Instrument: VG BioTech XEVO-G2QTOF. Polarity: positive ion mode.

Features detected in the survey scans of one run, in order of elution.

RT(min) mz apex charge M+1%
6.13 259.205 1.3e2 - -
6.13 231.049 4.5e2 - -
6.13 442.295 3.2e2 - -
6.13 158.004 2.9e2 - -
6.13 133.100 2.3e2 - -
6.13 963.358 1.9e2 - -
6.14 532.326 7.0e2 - -
6.14 504.296 5.7e2 - -
6.14 305.246 3.9e2 - -
6.14 437.271 3.4e2 - -
6.14 219.174 3.3e2 - -
6.14 525.263 3.1e2 - -
6.14 525.207 2.2e2 - -
6.14 209.150 1.8e2 - -
6.14 562.312 1.8e2 - -
6.14 640.259 1.4e2 - -
6.14 502.261 1.4e2 - -
6.15 541.209 6.1e2 - -
6.15 237.186 4.4e2 - -
6.15 433.232 4.0e2 - -
6.15 470.262 3.0e2 - -
6.15 525.233 2.7e2 - -
6.15 135.116 2.4e2 - -
6.15 533.338 2.1e2 - -
6.15 393.230 2.0e2 - -
6.15 169.977 2.0e2 - -
6.15 110.020 1.8e2 - -
6.15 177.057 5.4e2 - -
6.15 541.202 4.9e2 - -
6.15 707.377 4.4e2 - -
6.15 583.241 2.6e2 - -
6.15 626.271 2.6e2 1 54
6.15 270.226 1.9e2 - -
6.15 163.147 1.7e2 - -
6.15 415.224 1.6e2 - -
6.15 545.265 1.3e2 - -
6.16 520.279 5.9e2 - -
6.16 548.307 5.1e2 1 42
6.16 451.260 4.5e2 - -
6.16 784.405 4.2e2 - -
